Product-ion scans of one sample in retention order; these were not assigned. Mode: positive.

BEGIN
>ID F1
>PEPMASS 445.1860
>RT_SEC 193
peak_mz	intensity
123.0440	45
143.1093	19
147.0473	22
151.0438	22
153.0530	18
161.0618	19
163.0367	28
181.0469	18
227.1654	21
247.1311	44
275.1275	49
285.0744	20
293.1368	100
294.1424	28
303.0891	50
443.2643	18
443.3312	17
445.1908	54
END

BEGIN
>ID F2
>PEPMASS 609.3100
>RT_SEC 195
peak_mz	intensity
133.0847	9
167.0668	7
177.0580	7
181.0480	8
249.1146	14
267.1541	11
306.1810	8
307.1496	16
323.1483	12
325.2039	8
328.1503	6
353.1579	7
354.2208	8
365.1932	8
367.2096	13
381.1847	8
607.2255	8
609.3083	100
END

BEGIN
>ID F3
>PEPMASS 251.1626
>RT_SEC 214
peak_mz	intensity
99.0442	16
109.1000	16
165.0575	16
167.0686	16
171.1013	32
175.1173	29
175.1421	16
182.1171	19
187.1116	17
211.0888	18
215.1281	20
217.1621	16
232.1658	16
233.1187	32
233.1520	22
234.1579	16
235.1312	23
251.1634	100
END

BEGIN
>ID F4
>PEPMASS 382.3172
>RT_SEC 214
peak_mz	intensity
89.0559	3
121.1020	3
144.0778	4
155.1054	4
156.1394	31
157.1415	8
183.1492	100
184.0836	4
184.1525	21
199.1303	20
200.1349	5
211.0916	7
251.0596	4
293.1908	6
363.2168	3
365.1992	4
367.2153	3
380.1855	4
END

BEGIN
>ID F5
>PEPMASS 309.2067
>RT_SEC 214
peak_mz	intensity
99.0439	47
99.0821	42
105.0714	39
119.0868	45
125.0952	42
149.0978	38
151.0761	39
151.0917	41
159.0809	38
209.1208	42
209.1579	41
251.1631	38
265.1398	46
273.1852	49
291.1591	41
291.1957	100
307.1537	51
309.2029	99
END

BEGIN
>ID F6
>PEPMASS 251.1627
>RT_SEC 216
peak_mz	intensity
85.0653	11
95.0503	10
133.0322	10
149.0598	11
165.1228	11
173.1035	13
175.1123	12
176.1165	12
177.0553	10
177.1305	12
191.1498	15
203.1059	10
215.1427	14
217.1630	12
233.1608	16
234.1385	11
249.1462	12
251.1618	100
END

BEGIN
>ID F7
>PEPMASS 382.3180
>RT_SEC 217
peak_mz	intensity
127.0732	3
143.1053	3
156.1385	22
183.1042	3
183.1492	100
184.1531	16
199.0945	3
199.1311	15
200.1775	3
201.1770	3
205.1330	3
211.1282	5
220.1327	4
291.1731	3
293.1935	7
293.6938	5
347.2385	3
367.2234	3
END

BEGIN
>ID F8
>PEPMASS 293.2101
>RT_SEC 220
peak_mz	intensity
97.0647	73
99.0430	54
111.0810	60
123.0798	84
127.0740	59
135.0803	75
145.1004	56
149.0955	73
153.0891	68
165.0889	67
165.1279	51
167.1057	48
193.1588	98
194.0826	56
211.1330	49
257.1892	83
275.2021	100
277.1939	48
END

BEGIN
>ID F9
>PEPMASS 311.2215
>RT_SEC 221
peak_mz	intensity
99.0433	59
107.0834	77
127.0748	45
127.1126	42
143.1056	45
145.1005	48
147.1160	46
149.0971	43
155.1066	83
175.1488	48
189.1320	47
191.1059	42
257.1926	45
275.1642	56
275.1996	100
293.2129	78
309.1666	75
311.2188	82
END

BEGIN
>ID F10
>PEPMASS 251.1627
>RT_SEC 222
peak_mz	intensity
99.0436	19
111.0481	17
132.0936	18
133.0968	42
141.0913	18
147.1146	24
159.1182	17
187.1550	18
189.1335	18
200.0746	19
207.1097	19
209.0794	19
215.1405	23
228.1520	20
230.0930	17
233.1109	21
241.1144	19
251.1622	100
END

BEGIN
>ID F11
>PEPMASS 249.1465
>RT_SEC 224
peak_mz	intensity
94.0701	7
99.0463	12
118.0628	7
121.0998	9
126.1036	7
131.0857	11
145.0993	9
159.1198	10
179.1406	8
189.1276	11
205.1313	6
210.0984	7
217.0829	7
231.1286	7
233.1656	7
238.1171	10
245.0883	9
249.1458	100
END

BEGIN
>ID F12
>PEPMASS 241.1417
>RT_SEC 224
peak_mz	intensity
85.0661	11
109.0315	8
109.0613	9
119.0933	10
123.0459	8
123.0790	13
137.0941	11
154.8430	9
163.1058	9
165.0916	10
181.1212	10
183.1452	11
205.1194	12
207.1359	11
222.1570	16
223.1287	9
225.1110	10
241.1406	100
END

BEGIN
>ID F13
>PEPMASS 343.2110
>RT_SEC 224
peak_mz	intensity
99.0434	21
107.0851	30
119.0846	19
123.1139	16
138.0662	23
139.1182	22
153.0911	36
163.0737	29
167.1405	17
173.1189	18
177.0910	29
181.0503	36
214.1388	17
223.1362	18
289.1794	25
311.2229	24
325.2005	28
343.2089	100
END

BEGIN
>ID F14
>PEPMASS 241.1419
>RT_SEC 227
peak_mz	intensity
99.0423	15
111.0821	18
115.0729	19
123.0813	26
123.1156	19
125.0930	17
133.1016	15
147.1172	14
161.0618	15
183.1445	18
189.0891	15
197.1162	15
205.1229	17
222.1518	18
223.1307	14
225.1148	27
225.1463	17
241.1404	100
END

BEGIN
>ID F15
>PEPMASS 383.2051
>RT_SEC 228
peak_mz	intensity
97.0630	22
99.0469	23
109.1029	26
189.1239	22
207.1379	24
213.1042	26
215.1307	22
225.1048	27
239.1448	23
247.0910	30
267.1111	22
290.2127	31
350.2599	38
365.1938	35
367.2618	43
381.1878	22
381.2267	46
383.2038	100
END

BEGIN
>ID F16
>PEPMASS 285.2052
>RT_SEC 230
peak_mz	intensity
95.0862	65
97.0648	45
135.1222	40
151.1093	52
155.1042	45
161.0863	40
183.0987	52
202.1749	40
207.1358	47
209.1454	41
210.1010	42
227.1328	70
266.1382	49
267.1621	52
268.2110	40
269.1403	41
269.1749	54
285.2028	100
END

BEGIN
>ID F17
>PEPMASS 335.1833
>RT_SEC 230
peak_mz	intensity
99.0789	9
121.0647	11
127.1145	8
133.1008	13
143.1408	13
155.1060	10
169.0916	10
195.1264	9
221.1171	8
221.1477	9
242.1495	8
249.1445	9
302.2310	8
318.1720	9
319.1549	8
333.1659	10
333.2019	12
335.1841	100
END

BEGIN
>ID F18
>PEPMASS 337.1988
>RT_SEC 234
peak_mz	intensity
95.0826	8
121.1021	11
127.1109	14
141.0898	13
143.1041	10
151.0764	10
167.0687	9
170.1198	8
173.0903	8
183.1059	11
213.0481	8
275.2079	8
297.1655	8
299.2013	11
321.2002	10
335.1465	8
335.1801	18
337.1991	100
END

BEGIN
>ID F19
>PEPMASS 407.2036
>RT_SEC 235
peak_mz	intensity
89.0579	19
123.0419	16
127.1132	26
130.1225	12
133.0858	15
135.0800	13
143.1067	15
176.0675	12
225.1434	16
251.1253	54
369.2473	13
389.1892	14
390.2374	14
391.2345	13
405.1888	20
405.2248	37
405.2780	13
407.2042	100
END

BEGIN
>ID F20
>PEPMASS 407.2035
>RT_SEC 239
peak_mz	intensity
109.0669	12
125.0976	16
127.1128	13
149.0980	13
163.0777	14
178.0515	10
179.0782	11
201.1702	12
249.1100	11
251.1274	20
328.3774	11
373.2356	11
389.1934	14
389.2396	10
391.2097	13
405.1876	17
405.2255	22
407.2046	100
END

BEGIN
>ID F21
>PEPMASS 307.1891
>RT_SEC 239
peak_mz	intensity
141.0915	27
147.1140	23
149.1000	28
151.0938	28
153.0929	22
155.1072	26
163.1131	22
165.1228	26
173.0966	20
209.1537	23
272.1978	43
273.1879	20
289.1756	42
290.2128	49
291.1628	27
291.2024	28
291.2574	22
307.1873	100
END

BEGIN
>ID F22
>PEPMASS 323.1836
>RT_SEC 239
peak_mz	intensity
107.0858	13
109.1019	21
127.1141	16
151.1082	13
161.1401	19
191.1427	19
227.1235	13
235.1369	22
287.1606	12
289.1783	30
305.1418	15
305.1766	14
305.2310	13
307.1925	16
307.2133	18
321.1626	28
321.6608	13
323.1811	100
END

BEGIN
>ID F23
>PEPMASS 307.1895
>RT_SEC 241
peak_mz	intensity
109.0638	38
121.1021	64
125.0677	29
127.1132	49
133.0988	40
135.0803	50
137.0660	31
147.1161	44
155.1056	33
173.1289	41
220.0710	40
247.1407	30
272.2004	44
273.1900	48
288.1692	43
290.2127	49
291.1955	88
307.1879	100
END

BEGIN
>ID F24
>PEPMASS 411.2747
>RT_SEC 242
peak_mz	intensity
99.0432	35
117.0906	38
127.1112	57
139.0726	38
143.1102	50
147.0841	42
149.0999	40
151.1119	43
181.0965	39
185.1316	46
237.1088	83
239.1246	76
239.1786	40
380.2419	36
393.2644	52
409.2160	100
409.2547	96
411.2776	57
END

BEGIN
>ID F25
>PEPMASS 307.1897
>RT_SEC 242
peak_mz	intensity
89.0608	47
95.0871	36
107.0484	45
127.1080	55
139.0790	38
139.1089	41
147.1171	42
161.1390	38
163.1087	40
165.0947	35
167.0724	41
175.1111	39
220.0712	43
248.1793	58
271.1762	42
290.2123	100
291.1960	91
307.1857	99
END

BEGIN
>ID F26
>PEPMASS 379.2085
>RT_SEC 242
peak_mz	intensity
89.0635	15
109.0668	18
127.1128	33
141.0513	18
147.1175	17
153.0891	16
191.1481	15
195.0995	30
196.0987	17
205.1302	31
206.1298	17
225.1084	15
249.1449	15
362.2028	21
363.2173	25
377.1957	38
377.2274	39
379.2092	100
END

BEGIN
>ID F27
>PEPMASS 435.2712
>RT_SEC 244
peak_mz	intensity
89.0628	17
161.0971	15
187.1089	25
189.0556	14
195.0972	19
207.0636	17
223.0953	19
235.1346	14
346.1710	17
351.2570	14
373.2385	17
377.2295	14
390.1918	14
397.2133	15
419.2419	14
433.2234	29
433.2672	83
435.2693	100
END

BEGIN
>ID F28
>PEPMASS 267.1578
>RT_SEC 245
peak_mz	intensity
97.0645	11
107.0849	13
111.0824	8
119.0847	12
137.1289	17
139.0781	8
159.0798	9
183.1024	10
189.1391	13
231.1381	15
249.0698	7
249.1122	10
249.1465	14
251.1289	12
251.1616	13
251.2057	12
265.1372	11
267.1559	100
END

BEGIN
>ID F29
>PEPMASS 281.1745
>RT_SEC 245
peak_mz	intensity
119.0863	26
127.1102	27
133.1048	30
147.1196	18
155.1104	27
157.0976	18
165.0921	32
178.1046	17
195.1015	24
199.1025	18
206.1208	19
245.1548	28
250.1157	18
262.1416	29
263.1300	20
263.1643	30
263.2102	21
281.1713	100
END

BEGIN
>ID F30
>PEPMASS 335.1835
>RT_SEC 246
peak_mz	intensity
95.0845	5
120.0792	4
139.1078	4
159.1167	6
175.1119	5
182.1333	4
187.0845	4
194.0883	4
211.1689	4
215.1104	4
226.1238	4
255.1174	4
291.1915	4
318.2021	5
333.1673	7
333.2055	5
333.6617	4
335.1832	100
END

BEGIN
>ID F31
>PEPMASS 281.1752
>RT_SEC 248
peak_mz	intensity
93.0701	33
99.0454	35
103.0562	31
127.1123	53
137.0939	46
150.0228	61
159.1199	43
183.1086	29
195.1423	28
205.1372	44
245.1565	49
263.1252	39
263.1616	64
263.2403	28
264.1378	33
264.1604	44
265.1358	33
281.1719	100
END

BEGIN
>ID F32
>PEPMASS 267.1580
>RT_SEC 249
peak_mz	intensity
81.0692	6
99.0434	7
109.0689	6
125.0588	6
149.1035	8
154.1255	9
159.1199	6
175.1124	6
187.1334	5
204.1691	6
223.1331	8
231.1368	8
231.1771	9
248.1371	6
249.1125	6
249.1499	15
251.1698	9
267.1556	100
END

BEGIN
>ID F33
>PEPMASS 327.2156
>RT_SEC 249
peak_mz	intensity
99.0801	69
105.0669	68
121.0642	49
123.1113	49
127.1134	89
137.0938	57
143.1035	63
167.1079	100
181.1183	48
187.1144	50
191.1453	50
207.1380	72
209.1569	77
291.1951	75
295.1900	73
308.1966	58
309.2033	97
327.2122	63
END

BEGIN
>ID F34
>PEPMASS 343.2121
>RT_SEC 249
peak_mz	intensity
99.0440	51
123.0809	61
123.1188	64
133.0667	48
135.1164	54
151.1119	50
181.1222	63
184.0864	47
206.1273	47
227.1286	55
263.1628	50
271.1694	49
307.1921	100
309.2076	73
311.2166	78
325.1393	47
327.2100	47
343.2082	76
END

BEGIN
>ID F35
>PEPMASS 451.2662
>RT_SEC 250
peak_mz	intensity
137.0928	6
153.0916	9
165.0906	6
205.1256	6
223.1316	8
225.1114	7
234.1539	5
245.1422	8
249.1475	7
251.1596	38
267.1534	15
350.2143	6
393.2196	8
417.2996	6
431.2658	7
435.2701	6
449.2513	46
451.2659	100
END

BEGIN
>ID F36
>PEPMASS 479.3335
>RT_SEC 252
peak_mz	intensity
109.0642	5
125.0979	6
127.1102	5
131.0838	5
137.0962	6
171.1001	4
233.1527	5
239.1284	4
249.1494	10
251.1614	100
252.1658	17
277.1397	4
381.1923	4
427.2883	5
461.2543	5
461.2674	5
477.2392	16
477.2954	12
END

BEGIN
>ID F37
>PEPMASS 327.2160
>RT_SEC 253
peak_mz	intensity
99.0461	60
109.0626	52
111.0795	54
137.0944	61
145.1008	54
147.1183	51
155.1070	63
159.0821	66
165.0905	71
179.1117	70
187.1076	50
205.1234	51
223.1340	100
273.1902	77
275.1973	74
291.1955	95
293.2118	72
310.2108	71
END

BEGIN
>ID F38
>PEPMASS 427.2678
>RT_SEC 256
peak_mz	intensity
83.0521	25
99.0445	23
109.0631	36
117.0940	37
121.0990	27
127.0750	33
127.1108	24
133.0859	27
153.0867	23
167.1124	32
183.0999	31
201.1109	26
225.1127	40
324.1380	27
393.2197	23
425.2171	25
425.2548	26
427.2677	100
END

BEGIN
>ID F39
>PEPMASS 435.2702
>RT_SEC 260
peak_mz	intensity
143.1063	3
154.1239	4
155.1028	3
213.1118	4
227.1255	6
231.1241	4
245.1381	4
317.1740	3
319.1542	4
377.2277	5
383.2142	3
401.2176	9
417.2627	4
419.2357	5
419.2782	3
433.2174	5
433.2533	16
435.2718	100
END

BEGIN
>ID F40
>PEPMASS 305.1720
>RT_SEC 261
peak_mz	intensity
97.0656	48
109.0688	50
125.0965	39
133.0859	46
137.0609	49
139.1140	31
151.0986	35
171.1233	40
219.1381	34
220.1015	31
233.1125	32
258.1395	30
269.2123	36
284.0560	67
287.1109	30
287.1602	43
289.2338	33
305.1746	100
END

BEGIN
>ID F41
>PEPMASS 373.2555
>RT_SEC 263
peak_mz	intensity
85.0667	7
127.1125	6
161.0946	6
171.0987	8
183.1005	7
190.1260	7
199.1376	8
203.0780	6
205.1229	7
215.1258	8
277.1505	6
291.1915	7
337.1862	8
354.2267	6
357.2009	14
371.2031	8
371.2434	10
373.2567	100
END

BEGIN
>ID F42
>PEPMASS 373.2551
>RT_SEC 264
peak_mz	intensity
81.0728	5
121.1048	5
125.0964	5
145.1033	6
153.0905	5
171.1429	4
183.1047	6
186.1203	4
209.1182	5
240.0754	4
245.0853	6
245.1371	5
277.1735	8
293.2156	6
318.1814	5
339.2007	5
371.2415	9
373.2560	100
END

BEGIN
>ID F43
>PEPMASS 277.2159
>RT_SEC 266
peak_mz	intensity
85.0649	28
99.0796	19
105.0704	20
121.1030	13
131.0856	15
149.0232	15
149.1325	17
173.1329	14
201.1656	15
203.1412	14
205.0839	20
217.1929	12
227.1231	12
249.2193	20
259.1671	19
259.2029	17
260.2059	14
277.2140	100
END

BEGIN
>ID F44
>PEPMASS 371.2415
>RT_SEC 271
peak_mz	intensity
109.0647	6
143.0535	7
164.0730	9
167.1055	7
181.1280	10
183.1026	14
199.1459	7
233.1915	10
293.2047	7
317.2155	8
331.1642	7
353.1661	7
353.2295	9
354.2448	14
355.2043	7
356.2112	8
369.2205	9
371.2414	100
END

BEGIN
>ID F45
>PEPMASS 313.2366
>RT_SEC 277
peak_mz	intensity
99.0797	20
105.0725	22
111.0795	24
139.1100	22
157.0849	23
165.1281	25
179.1060	21
185.1181	43
197.1143	23
223.1510	22
233.1246	20
259.2075	22
275.2042	21
277.2184	42
294.2132	21
295.1948	19
295.2289	37
313.2330	100
END

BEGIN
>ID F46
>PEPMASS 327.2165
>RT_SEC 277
peak_mz	intensity
97.0996	22
99.0829	31
121.1022	31
135.0827	23
181.1212	25
195.1358	24
205.1211	25
209.1591	24
223.1267	22
263.1940	21
273.1826	21
290.2125	26
291.1972	27
293.2104	43
309.1618	43
309.2081	41
311.2206	28
327.2134	100
END

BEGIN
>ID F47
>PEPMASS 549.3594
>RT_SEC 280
peak_mz	intensity
109.0659	12
125.0960	10
151.0762	8
194.0910	9
199.0916	9
209.1160	14
335.1836	15
336.1901	12
347.1812	11
351.2142	10
367.2025	9
435.2383	9
531.2831	8
533.3225	10
534.3141	9
547.2907	14
547.3440	71
549.3607	100
END

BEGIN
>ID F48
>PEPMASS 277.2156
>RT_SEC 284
peak_mz	intensity
99.0434	24
117.0691	23
127.0744	22
149.0224	41
149.1335	35
162.0649	30
163.0778	24
176.0990	24
184.0890	23
189.1282	26
191.1470	30
223.1708	23
231.1287	25
232.1090	23
234.1245	24
243.1669	25
258.1652	23
277.2186	100
END

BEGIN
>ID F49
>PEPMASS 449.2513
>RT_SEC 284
peak_mz	intensity
105.0679	13
133.0643	9
165.0938	11
191.1048	16
193.1194	24
219.1390	10
249.1462	13
250.1563	10
276.1935	13
290.2114	12
291.2151	12
335.2088	10
351.2134	17
394.2588	13
431.2523	18
447.2377	21
447.2732	22
449.2509	100
END

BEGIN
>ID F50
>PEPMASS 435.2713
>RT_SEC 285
peak_mz	intensity
89.0578	5
137.0954	6
189.1144	6
219.1411	5
227.1270	12
228.1262	5
245.1359	6
257.1440	8
271.1515	5
277.2146	8
333.1967	6
398.2328	8
415.2294	7
416.2360	11
419.2312	6
433.2245	21
433.2593	49
435.2709	100
END

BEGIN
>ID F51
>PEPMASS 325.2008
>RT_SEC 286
peak_mz	intensity
95.0851	50
123.0824	63
131.0842	59
133.0642	50
135.0797	59
154.1189	73
161.1045	46
165.0902	46
210.1156	46
211.0965	46
261.1828	50
271.1701	55
289.1813	61
290.1913	76
291.1943	86
307.2448	46
309.2050	67
325.1981	100
END

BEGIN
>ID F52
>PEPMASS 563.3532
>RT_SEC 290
peak_mz	intensity
95.0535	11
201.1260	10
261.1464	9
269.2153	10
279.1589	14
291.1576	13
291.2017	8
321.1958	8
333.1771	9
363.2132	10
441.2664	9
449.2519	8
518.3527	10
527.3076	10
546.3457	13
560.3278	10
561.3351	38
563.3555	100
END

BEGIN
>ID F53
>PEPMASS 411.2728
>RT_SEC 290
peak_mz	intensity
95.0851	36
99.0446	35
107.0875	42
109.1042	51
127.1141	51
143.1061	51
150.1005	38
155.1458	35
163.0730	41
193.0832	39
209.1552	46
269.1944	41
294.2148	54
357.2484	57
375.2567	46
377.2742	49
393.2646	100
409.2558	70
END

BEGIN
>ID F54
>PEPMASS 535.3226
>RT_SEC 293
peak_mz	intensity
149.0597	12
165.0923	11
184.0738	20
191.1041	15
227.1271	12
233.1155	10
251.1274	10
266.1478	11
335.1804	12
351.2132	11
376.3035	10
393.2257	14
401.2249	10
417.2222	11
517.3121	10
519.3281	15
533.3094	66
535.3237	100
END

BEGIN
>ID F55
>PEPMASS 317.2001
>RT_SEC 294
peak_mz	intensity
93.0721	50
111.0438	53
111.1151	49
113.0941	78
114.0981	41
129.0553	100
165.1313	40
166.0856	42
167.0709	61
181.1283	44
204.1301	44
213.0419	56
219.0879	43
226.2177	53
255.1393	67
299.1840	58
301.2177	38
315.1555	48
END

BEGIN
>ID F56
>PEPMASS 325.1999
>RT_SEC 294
peak_mz	intensity
95.0477	45
107.0874	78
123.0789	45
135.0819	44
154.1236	46
175.1148	40
191.1129	59
193.1226	46
222.1490	41
229.1590	44
289.1823	77
290.1867	56
291.1950	44
306.2021	49
307.1875	100
309.2018	59
323.1868	61
325.1961	87
END

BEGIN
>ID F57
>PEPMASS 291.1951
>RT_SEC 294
peak_mz	intensity
95.0889	23
99.0427	34
107.0874	34
117.0754	22
144.0657	23
151.0761	24
151.0965	23
155.0285	23
157.0975	29
193.1178	35
207.1005	22
235.2065	26
255.1854	22
257.1533	29
273.1950	40
275.1601	47
275.2012	27
291.1927	100
END

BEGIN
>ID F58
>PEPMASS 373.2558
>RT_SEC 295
peak_mz	intensity
109.1020	10
119.0910	7
124.0823	6
151.0835	7
155.1028	7
180.0783	6
183.1405	6
187.1467	6
202.1212	6
221.1497	9
255.1202	6
255.1424	7
329.1805	6
338.2818	6
353.2355	7
354.2537	8
371.2424	50
373.2543	100
END

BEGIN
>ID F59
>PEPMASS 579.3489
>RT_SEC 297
peak_mz	intensity
125.0926	16
143.1058	13
267.1579	14
271.1845	13
279.1589	15
305.2179	12
309.1633	13
335.2185	28
349.1967	16
365.1562	15
412.2103	11
441.2076	14
561.3806	12
564.3776	13
576.3158	24
576.3855	24
577.3346	83
579.3475	100
END

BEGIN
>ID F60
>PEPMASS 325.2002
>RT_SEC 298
peak_mz	intensity
84.0825	51
95.0857	59
109.0656	53
109.0995	60
125.0947	77
153.0951	70
154.1232	86
167.1070	74
171.0128	57
209.1189	98
221.1144	64
225.1412	58
261.1894	52
279.1941	77
285.2746	100
291.1899	80
306.2011	54
323.2158	54
END

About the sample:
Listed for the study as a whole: Homo sapiens, environmental samples
MS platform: maXis
Study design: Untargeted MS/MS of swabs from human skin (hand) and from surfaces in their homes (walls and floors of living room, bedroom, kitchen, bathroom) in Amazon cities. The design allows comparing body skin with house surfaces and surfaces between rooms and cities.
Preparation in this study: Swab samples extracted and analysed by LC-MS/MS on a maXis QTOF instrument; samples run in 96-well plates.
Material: house wall surface
Study: Amazon skin and environmental samples
MassIVE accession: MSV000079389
